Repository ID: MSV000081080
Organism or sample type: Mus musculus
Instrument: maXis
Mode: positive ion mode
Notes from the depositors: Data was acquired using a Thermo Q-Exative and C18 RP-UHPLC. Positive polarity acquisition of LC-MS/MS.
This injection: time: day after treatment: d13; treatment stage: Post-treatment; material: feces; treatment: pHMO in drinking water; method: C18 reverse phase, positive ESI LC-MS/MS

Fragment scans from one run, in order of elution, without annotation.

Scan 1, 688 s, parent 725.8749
BEGIN PEAKS
117.0995 1
351.2438 1
371.2635 1
380.2670 1
389.2742 2
409.2915 3
410.2917 1
438.3138 3
438.8138 1
447.3209 2
448.3264 1
467.3365 2
467.8346 1
496.3593 2
496.8542 1
497.3623 1
505.3629 2
506.3695 1
525.3815 2
525.8811 1
563.4099 1
583.4302 1
612.4441 1
679.4969 1
706.1991 1
725.8746 100
END PEAKS

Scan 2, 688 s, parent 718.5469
BEGIN PEAKS
117.0977 17
163.0106 18
175.1420 29
233.1881 21
313.2156 34
331.2199 22
342.2365 20
351.2483 43
380.2666 48
380.7729 30
389.2771 57
409.2938 42
409.7889 22
438.3122 100
438.8168 30
439.3141 18
447.3190 30
448.3176 18
466.3322 18
466.8249 18
467.3362 40
467.8374 40
487.3815 18
496.3616 40
496.8604 59
497.3659 44
503.3444 17
505.3695 36
525.3834 42
525.8820 28
583.4256 31
583.9338 19
714.7491 21
715.5176 19
715.5673 17
716.8473 18
END PEAKS

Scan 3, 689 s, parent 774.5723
BEGIN PEAKS
108.0988 4
115.0828 7
267.2038 4
337.2378 7
366.2487 4
438.3162 5
438.8116 4
447.3134 4
453.3244 4
467.3308 6
468.3435 4
482.8283 6
503.6841 4
525.8792 7
540.3950 7
569.4115 4
679.5057 4
689.7537 4
689.7902 4
704.0125 8
706.1797 6
706.5466 4
714.5272 6
725.5360 16
725.8700 41
726.2054 27
726.5405 35
726.8803 13
737.5529 4
741.8914 5
754.8956 5
755.2288 4
755.5527 10
755.6052 4
771.8525 4
774.5737 100
END PEAKS

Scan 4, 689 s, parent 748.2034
BEGIN PEAKS
158.9828 4
249.1939 4
358.2360 6
409.2795 4
438.3203 4
447.3179 6
460.3328 5
496.3516 7
576.9075 5
678.2269 4
685.2968 4
694.5029 6
704.2393 5
704.2973 6
706.1826 14
706.5188 9
714.7624 9
715.0162 5
720.8810 5
724.7430 5
724.9135 4
725.5353 100
725.8726 92
725.9695 5
726.0338 7
726.2072 78
726.3038 6
726.5449 46
726.8790 17
727.6201 4
744.5439 7
744.5825 6
745.5486 12
745.8749 8
746.2133 7
746.5363 4
END PEAKS

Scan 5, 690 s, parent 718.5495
BEGIN PEAKS
115.0819 43
117.0982 83
157.1117 33
197.1354 29
255.1711 25
291.2356 29
313.2198 35
331.2327 40
351.2476 38
351.7453 48
371.2623 68
380.2684 73
389.2768 72
409.2941 87
409.7930 72
438.3151 73
438.8152 53
447.3239 97
467.3376 100
467.8403 48
496.3654 81
496.8642 39
497.3577 29
505.3662 39
506.3668 27
525.3862 36
545.4045 36
554.4067 61
554.9005 82
563.4117 27
612.4545 25
612.9564 32
621.4572 56
661.4762 33
679.5078 60
714.7687 31
END PEAKS

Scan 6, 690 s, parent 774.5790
BEGIN PEAKS
175.1414 6
342.3842 4
361.2354 4
380.2690 9
395.2709 5
409.2816 8
419.2925 5
424.7963 5
444.3197 6
453.3220 5
467.3468 8
489.8844 4
496.3499 5
496.8512 4
506.3719 4
525.3749 6
563.4092 4
583.4276 5
627.4470 4
627.9449 6
655.9671 6
685.5137 4
710.5243 4
719.0333 4
725.5410 21
725.8766 27
726.2096 34
726.3002 4
726.5478 20
726.8761 14
727.2173 7
736.5577 4
737.5509 4
772.2399 4
772.9314 5
774.5791 100
END PEAKS

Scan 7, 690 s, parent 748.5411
BEGIN PEAKS
175.1467 3
215.1519 3
267.1995 3
315.2097 3
328.2494 3
343.2529 3
453.3030 3
505.3701 3
519.4055 3
598.9580 3
681.7607 3
690.5614 3
701.6650 4
705.6680 3
706.1844 3
706.8544 3
714.9720 3
715.2590 4
715.3069 3
720.9594 4
724.8078 3
725.3958 4
725.4488 6
725.5407 100
725.6317 5
725.8746 84
726.0558 3
726.2109 58
726.5493 28
726.6377 5
726.8796 11
727.2123 7
727.5449 3
737.5318 5
746.2126 7
746.5475 6
END PEAKS

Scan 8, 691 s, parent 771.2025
BEGIN PEAKS
248.1826 4
259.1935 5
350.2308 4
361.2454 4
371.2717 5
380.2667 6
389.2753 5
424.2981 5
467.3399 5
475.3026 5
482.8423 8
511.3736 8
511.8579 5
563.4070 5
569.4126 5
598.4507 7
612.9538 5
627.9545 4
651.4659 5
672.5163 4
680.5102 5
706.8620 5
725.4673 5
725.5427 86
725.6479 5
725.8760 100
725.9506 5
726.2103 58
726.5444 45
726.8813 13
727.2322 5
737.5380 5
768.5660 5
768.8944 6
769.2213 5
769.5576 7
END PEAKS

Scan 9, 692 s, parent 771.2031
BEGIN PEAKS
101.1076 5
157.1181 4
186.1361 6
233.1896 5
303.1956 5
331.2288 5
380.2641 6
389.2723 7
395.2739 5
409.2885 12
424.3008 8
433.3039 6
438.3041 7
468.3376 5
477.3257 4
482.3366 9
495.3413 5
511.3646 5
525.3832 5
569.9059 5
583.4117 5
593.4240 5
651.5179 4
704.0511 5
704.2622 5
724.8646 5
725.5413 81
725.8732 100
726.2082 85
726.3171 11
726.5413 27
726.8784 11
727.2171 7
727.5538 5
738.7938 4
769.5622 9
END PEAKS

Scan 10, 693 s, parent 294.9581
BEGIN PEAKS
76.9384 11
90.9817 9
109.1063 6
115.9103 7
115.9705 100
116.0293 4
117.9676 37
119.9615 9
131.0923 9
136.9725 7
150.9877 6
151.1221 12
156.9996 8
157.9501 9
158.9740 24
161.1517 8
168.0996 8
172.1055 9
184.0446 8
190.1053 6
211.9609 9
213.9556 8
214.2170 14
219.1891 7
229.9736 13
231.9733 8
247.9839 8
249.9742 10
250.1000 5
252.2930 9
253.1372 6
253.2285 10
266.0019 9
END PEAKS

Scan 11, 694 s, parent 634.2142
BEGIN PEAKS
158.9767 25
163.0083 24
223.1568 14
226.9702 19
294.2042 14
295.1119 18
315.2105 12
338.9097 12
344.1892 16
359.2472 12
379.2513 15
381.2750 14
395.2670 14
400.2866 12
401.2816 12
402.7923 13
433.3011 13
446.3062 12
460.3226 18
482.3413 12
495.3737 13
505.3586 13
532.1923 15
540.3787 13
560.9030 13
592.9744 12
594.4376 14
626.6559 12
632.4931 13
634.2119 100
END PEAKS

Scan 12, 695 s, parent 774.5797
BEGIN PEAKS
117.0965 3
163.0146 1
331.2251 2
373.7585 2
386.7681 2
395.7780 2
409.2970 2
419.2961 3
424.7953 2
433.2957 1
453.3188 2
459.6533 1
467.3362 2
482.3456 2
511.8682 3
569.4230 2
647.4821 1
679.5118 2
680.5135 2
723.5209 2
725.5413 13
725.8760 21
726.1280 1
726.2122 15
726.5481 8
726.8743 5
727.2106 2
737.5480 2
772.5540 2
774.5795 100
END PEAKS

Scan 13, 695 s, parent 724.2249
BEGIN PEAKS
117.0987 54
175.1427 41
186.1362 28
215.1561 31
313.2194 33
331.2329 32
342.2412 36
380.2701 60
380.7706 36
389.2766 96
409.2919 79
409.7958 48
429.3159 29
438.3160 87
438.8145 52
447.3236 61
467.3378 78
467.8414 43
496.3594 100
496.8637 36
505.3677 49
506.3730 29
525.3834 47
525.8917 30
554.9119 31
563.4156 52
584.4284 30
621.4570 55
679.5058 51
721.1969 31
END PEAKS

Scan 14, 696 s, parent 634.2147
BEGIN PEAKS
157.1117 11
163.0113 14
167.1242 11
202.0972 12
211.0457 10
224.1915 11
226.9809 10
233.0526 10
359.2420 11
377.2409 10
409.2886 16
424.3146 10
431.3171 17
444.8189 12
468.3416 10
489.8805 10
563.4249 11
609.7348 13
621.4542 11
628.7708 11
631.2758 12
631.4920 12
634.2126 100
END PEAKS

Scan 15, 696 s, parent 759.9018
BEGIN PEAKS
175.1429 4
223.8636 3
237.1842 3
246.1662 3
255.1741 3
315.2216 6
364.7535 3
373.2636 5
375.2637 5
380.2965 3
380.7658 4
396.2588 3
409.2945 4
433.3068 5
460.3243 4
467.3447 5
487.3436 3
487.8485 3
488.8413 3
496.8682 3
525.8778 4
547.9108 3
576.4196 3
583.4198 3
665.4964 4
688.9000 3
714.9958 3
726.2325 3
740.2143 4
740.5546 9
740.8912 5
749.0425 3
759.8993 100
END PEAKS

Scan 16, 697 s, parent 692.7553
BEGIN PEAKS
117.0999 9
186.1376 9
193.0187 9
248.8403 8
328.9083 10
357.9363 9
373.2580 8
380.2533 9
438.3010 8
446.3159 9
461.3055 9
463.6802 10
475.3302 12
480.6869 9
488.3735 10
497.3499 10
503.6903 11
506.3533 10
542.7130 9
576.9277 8
577.0814 8
583.4362 9
597.3719 9
598.9230 10
609.3307 10
628.4362 8
656.4634 13
665.9734 9
677.9904 8
681.4794 10
689.0148 9
689.7455 9
690.0103 9
692.7529 100
END PEAKS

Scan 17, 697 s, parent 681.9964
BEGIN PEAKS
117.1032 10
244.8548 10
281.1952 11
300.2011 10
305.1886 13
343.2407 12
352.2422 10
359.3782 10
366.2472 10
366.2739 12
417.3114 10
435.2849 11
450.9773 12
453.3150 16
468.8228 10
469.9814 10
489.6944 13
490.3350 19
541.3753 10
548.8758 11
562.4000 14
570.8887 10
572.0873 10
577.4272 12
612.4558 10
613.9327 10
642.4568 10
649.4720 10
665.4861 10
665.9478 10
666.4968 11
676.5115 10
677.8151 10
679.0216 10
681.9962 100
END PEAKS

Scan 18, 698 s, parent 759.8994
BEGIN PEAKS
117.0994 2
175.1441 2
179.1255 2
219.1723 2
237.1790 2
273.2003 2
302.2260 2
315.2159 2
380.2743 4
389.2794 2
402.2798 2
409.2936 2
409.7928 3
429.3052 3
431.3082 2
431.8048 3
438.3097 4
467.3254 2
491.3540 2
496.3609 2
524.3860 2
525.3817 2
547.3976 3
554.4023 2
554.8953 2
563.4235 2
583.4244 2
621.4474 2
665.4875 2
706.1822 3
723.5333 2
725.8842 2
740.2136 4
759.9008 100
END PEAKS

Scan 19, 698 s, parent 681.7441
BEGIN PEAKS
97.0765 8
344.2249 8
378.2634 9
378.9210 9
387.9482 8
409.2940 8
468.3259 12
489.3331 10
496.8598 10
497.3569 9
504.0262 8
512.3780 9
523.0303 8
541.3714 11
548.3808 9
645.7263 8
666.9680 8
678.4877 21
679.2432 8
681.7406 100
END PEAKS

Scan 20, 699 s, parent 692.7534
BEGIN PEAKS
132.1112 8
151.0947 8
255.0712 8
282.2292 7
303.2084 7
309.7023 7
331.0132 7
337.2144 8
343.2371 8
350.2558 9
386.2820 7
395.7795 8
431.2990 8
445.8031 8
467.3239 12
476.8193 10
490.3407 8
539.3735 8
540.3898 9
569.3842 7
627.4486 10
634.7795 10
640.4592 10
644.9830 9
649.4894 13
669.8721 9
682.7142 8
689.7812 9
690.8454 9
692.7486 100
END PEAKS

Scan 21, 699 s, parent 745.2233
BEGIN PEAKS
175.0804 4
175.1446 4
210.1390 4
219.0000 4
313.2306 5
345.0258 4
389.2705 4
395.7874 4
409.7851 6
411.2816 4
439.3223 4
447.3218 4
467.3366 5
486.0141 4
496.3606 5
497.8352 4
505.3596 5
583.9301 6
611.4451 4
622.4682 4
645.2557 5
669.4811 4
678.3785 4
703.5001 6
703.7826 5
714.4915 4
714.7708 4
719.3887 4
725.5414 38
725.8704 38
726.2059 16
726.5386 22
728.5087 4
740.3127 4
741.8779 4
745.2231 100
END PEAKS

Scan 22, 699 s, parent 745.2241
BEGIN PEAKS
99.0861 4
117.1024 4
215.1593 6
228.8317 4
233.1888 5
351.2491 8
409.2931 7
409.8064 4
428.2912 4
438.3146 10
447.3199 8
458.3279 4
467.3303 4
496.3596 7
496.8671 6
505.3710 4
645.2267 4
703.7686 4
711.0485 4
721.5247 5
725.2885 5
725.5361 34
725.7877 6
725.8739 42
726.2143 18
726.5482 10
726.8882 4
729.2778 5
741.2197 6
741.5607 6
745.2246 100
END PEAKS

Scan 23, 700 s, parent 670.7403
BEGIN PEAKS
177.1227 9
298.9420 8
388.2617 10
401.9543 8
405.2732 10
410.2793 8
424.3220 8
432.7916 8
446.3031 8
461.3307 9
476.3342 8
478.1366 9
488.3627 12
497.2819 8
503.3549 10
555.3970 8
574.6107 8
575.4099 9
584.9202 9
598.9479 10
613.4465 8
639.5683 10
656.7102 9
662.4796 9
666.4922 9
667.2349 15
667.4539 10
667.8273 8
668.2440 13
668.4933 14
670.7361 100
END PEAKS

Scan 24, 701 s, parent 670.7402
BEGIN PEAKS
87.0525 6
103.0784 7
163.0078 9
175.0493 6
175.1546 5
219.1507 6
316.7080 5
329.3561 5
344.2333 6
352.7354 6
373.2778 5
388.2666 6
389.2583 6
390.2945 6
393.2654 6
405.2696 8
416.7802 5
425.2729 6
432.2214 6
435.9782 6
489.6776 9
498.0407 7
512.3930 7
526.3652 9
576.4126 5
581.3885 7
605.4269 7
620.3094 6
620.4595 8
634.7013 6
649.9423 5
651.0679 8
667.8329 6
668.2338 6
668.5015 11
670.7414 100
END PEAKS

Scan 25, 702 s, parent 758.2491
BEGIN PEAKS
161.1315 31
197.1312 40
208.1501 33
322.7225 37
332.2270 32
389.2758 33
402.2804 31
409.2968 33
409.7911 33
431.3020 70
431.8078 38
433.3063 42
438.3097 100
467.3396 47
467.8377 66
487.3499 31
489.3419 70
490.3641 42
491.3442 41
518.3812 35
525.3781 48
525.8839 37
545.4033 34
547.3913 76
547.8933 34
554.4072 31
554.9148 38
576.4124 46
576.9150 32
663.5295 41
665.4890 34
723.5309 38
738.5539 32
754.9020 42
755.5673 33
755.9005 42
END PEAKS

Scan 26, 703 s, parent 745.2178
BEGIN PEAKS
117.0972 2
157.1108 2
186.1358 4
331.2239 2
342.2402 2
380.7619 2
389.2739 4
409.2838 5
429.3124 2
438.3069 1
438.8191 1
467.3331 3
467.8311 3
496.3571 4
505.3593 3
506.3593 1
525.3784 2
525.8853 1
555.3998 2
583.4193 2
612.4371 2
621.4560 2
641.4481 2
641.4551 2
725.5286 3
725.8724 6
726.2111 2
729.0392 2
729.5183 2
737.5378 2
745.2180 100
END PEAKS

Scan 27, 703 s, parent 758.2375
BEGIN PEAKS
157.1306 49
233.1854 46
306.2111 55
335.2315 52
373.2603 67
375.2508 57
380.2634 75
389.2720 62
402.2808 100
402.7789 49
409.7986 66
431.3009 90
433.3019 79
434.3007 46
438.3097 96
458.3203 51
460.3258 89
460.8278 46
489.3502 51
496.3504 85
505.3585 63
518.3716 54
547.8949 65
548.4105 49
563.4050 46
577.9339 46
605.4324 56
621.4476 49
679.4960 49
723.5193 46
740.2994 67
740.5175 48
754.8874 85
755.5471 54
END PEAKS

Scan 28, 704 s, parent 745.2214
BEGIN PEAKS
117.0971 1
175.1443 1
186.1372 1
215.1542 1
233.1935 1
351.2374 1
389.2737 2
409.2898 3
429.2987 1
438.3143 3
438.8145 2
447.3168 2
467.3353 2
467.8383 2
496.3542 3
496.8586 2
497.3544 1
505.3681 2
525.3774 2
525.8758 1
554.4086 3
563.4055 2
583.9214 1
621.4539 1
641.4631 1
679.5004 2
725.5411 2
725.8708 3
726.5419 2
737.5475 3
745.2209 100
END PEAKS

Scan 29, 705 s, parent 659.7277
BEGIN PEAKS
143.1043 15
298.0199 14
350.2397 14
382.7683 17
392.2701 14
411.3045 14
418.7849 14
426.9487 17
432.2995 15
438.8109 27
439.3026 15
449.9794 16
452.3187 14
460.3282 15
468.3429 14
470.0223 16
512.8579 15
525.3779 16
533.3893 15
534.3785 15
554.4346 14
595.4078 15
623.9500 16
645.4606 17
648.1503 14
652.4815 16
654.3753 14
655.7491 15
656.2328 16
656.4824 15
659.7309 100
END PEAKS

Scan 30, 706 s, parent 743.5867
BEGIN PEAKS
117.1023 58
186.1421 50
233.1909 39
351.2523 64
371.2713 69
380.2787 76
389.2859 61
409.3046 57
409.8082 39
438.3217 88
438.8256 78
447.3293 86
467.3507 96
467.8490 76
496.3737 100
496.8723 40
505.3784 52
525.3923 72
525.9017 51
554.4206 57
554.9141 54
563.4246 42
583.4417 49
612.4651 39
612.9583 40
621.4738 43
679.5184 55
680.5264 50
737.5609 45
740.3022 51
740.5588 46
END PEAKS

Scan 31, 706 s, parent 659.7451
BEGIN PEAKS
175.0186 9
179.1243 9
187.1465 9
197.1351 9
204.1012 9
215.1882 9
287.2306 9
374.2692 11
392.6505 9
402.8003 9
403.2630 9
409.3017 9
411.3112 8
417.7265 9
454.6590 9
467.3524 10
468.3637 10
475.8452 15
483.3466 9
489.3442 10
496.3786 10
497.3587 9
504.4286 10
511.3731 9
512.8668 9
519.3646 9
525.3892 12
526.0519 9
540.9149 9
551.7280 11
562.4153 14
644.9926 9
656.4803 11
659.7459 100
END PEAKS

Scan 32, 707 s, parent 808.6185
BEGIN PEAKS
99.0909 6
133.1019 6
186.1361 5
194.1376 5
231.0068 5
302.2398 5
342.2444 5
417.7915 5
437.3079 5
438.3242 5
438.8308 6
445.3083 5
475.8568 10
496.3679 7
525.9017 5
557.9138 5
591.4351 5
591.4642 5
598.4435 5
620.4571 6
691.8661 5
694.0274 5
744.8953 5
745.1895 5
745.2477 9
755.2578 6
759.5825 14
759.9180 18
760.0404 5
760.2531 17
760.5806 11
765.2451 5
776.4720 5
805.9261 6
806.8191 6
808.6205 100
END PEAKS

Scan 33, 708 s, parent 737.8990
BEGIN PEAKS
87.0492 27
157.1325 24
175.1435 51
186.1360 50
215.1658 23
233.1903 31
351.2561 28
371.2609 40
379.2746 28
380.2729 28
381.2681 28
389.2781 73
400.2888 25
408.2901 27
409.2942 100
410.2953 27
438.3166 58
438.8156 33
439.3201 26
447.3230 48
448.3317 25
467.3425 44
467.8408 51
496.3676 51
496.8772 31
505.3665 39
506.3721 33
524.3745 25
525.3865 29
525.8870 33
554.4099 39
554.9089 25
563.4173 41
611.9470 36
621.4594 40
690.5135 35
END PEAKS

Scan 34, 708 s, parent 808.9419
BEGIN PEAKS
81.0842 7
157.1074 6
197.1185 6
223.8297 7
252.1863 7
336.2306 6
408.2994 8
415.8012 7
438.3211 8
445.3036 9
446.8211 9
476.3463 7
495.8767 6
503.4400 6
505.3681 7
511.8699 6
547.9074 6
583.9352 7
591.9247 7
678.5128 6
707.1995 7
724.8552 6
744.8906 16
745.2230 12
745.8984 9
746.2304 9
753.0038 6
759.9074 21
760.2332 11
760.5812 27
760.9099 17
761.2310 10
763.9067 6
778.9153 7
795.6222 8
808.9397 100
END PEAKS

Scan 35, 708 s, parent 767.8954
BEGIN PEAKS
230.1313 7
255.0713 6
339.2923 6
359.0043 6
388.7467 6
389.2726 6
419.2622 6
452.0665 5
460.8372 7
471.1021 6
547.3957 5
632.4685 6
642.4922 6
707.2788 6
708.8023 6
718.5252 6
718.7770 6
725.8906 12
726.2119 7
726.5368 6
734.5592 8
740.4601 6
744.8943 65
745.0975 7
745.1093 7
745.2268 100
745.3389 6
745.5610 73
745.8024 7
745.8954 49
746.2261 21
746.3351 6
746.5865 12
746.9279 11
764.8979 10
765.0258 6
END PEAKS

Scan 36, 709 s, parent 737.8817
BEGIN PEAKS
117.0964 48
157.1088 43
175.1448 33
233.1871 37
291.2435 21
313.2153 22
351.2428 30
380.2659 58
380.7675 24
381.2685 41
389.2676 32
409.2848 41
409.7831 28
410.2896 22
438.3081 99
438.8105 47
447.3121 28
448.3142 23
467.3290 45
467.8333 100
487.3477 24
496.3560 44
497.3658 24
505.3559 35
525.3784 41
525.8757 67
545.8865 21
554.3958 39
554.8972 59
555.4016 22
583.4216 38
612.4293 26
612.9329 22
621.4406 24
641.4741 23
735.5344 25
END PEAKS

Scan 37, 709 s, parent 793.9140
BEGIN PEAKS
117.0971 5
177.1306 5
263.1873 5
364.7482 5
380.2625 6
409.7941 6
409.8381 5
427.1498 6
429.3055 6
438.3013 9
454.8164 5
473.3162 6
524.8936 5
525.3735 8
545.3433 6
583.4180 5
598.4278 9
652.4530 7
658.4741 5
692.5001 5
718.2707 5
737.5311 10
741.0548 5
743.6873 5
744.8766 41
745.2132 37
745.4303 6
745.5451 37
745.8826 24
746.2300 6
746.5624 10
762.0751 5
769.7612 6
779.2994 8
792.3678 5
793.9156 100
END PEAKS

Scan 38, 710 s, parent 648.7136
BEGIN PEAKS
133.0984 16
187.1180 17
238.8474 15
241.0615 19
289.1100 15
328.2465 24
357.7505 16
364.2358 16
373.2507 19
380.2871 18
402.2708 18
409.8019 16
417.2671 16
441.2587 15
441.8477 19
447.2800 18
449.9833 16
451.3338 17
482.3358 17
489.8484 19
525.8824 15
526.3567 15
533.3718 18
562.3537 16
562.9058 15
577.3978 17
592.4223 15
597.2029 21
614.7662 20
629.1937 16
641.2988 21
648.7162 100
END PEAKS

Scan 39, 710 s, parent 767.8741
BEGIN PEAKS
95.0895 7
163.0067 7
330.2533 5
341.1144 6
409.7822 5
429.1943 7
463.9345 6
467.3492 5
511.3547 6
574.5303 6
611.4485 6
640.4435 5
705.6512 7
725.1653 6
728.9927 6
735.9872 6
739.0322 7
744.0777 5
744.2350 7
744.5116 6
744.7681 6
744.8801 60
745.2127 100
745.3617 6
745.4421 8
745.5431 71
745.6946 9
745.8762 36
746.2120 17
746.5350 7
746.8732 7
764.1895 6
764.2280 6
764.5563 7
764.6951 6
765.5339 8
END PEAKS

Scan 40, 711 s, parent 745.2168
BEGIN PEAKS
99.0863 1
175.1410 1
177.1304 1
186.1330 1
215.1520 1
233.1861 1
351.2422 1
380.2654 1
380.7635 1
389.2743 1
409.2855 2
409.7867 1
429.3034 1
438.3082 3
438.8115 1
439.3098 1
447.3153 1
448.3207 1
467.3303 3
467.8351 1
496.3572 2
496.8542 1
505.3596 2
525.3765 1
525.8802 1
554.4026 1
563.4023 1
679.4928 1
737.5431 2
738.5415 1
745.2167 100
END PEAKS
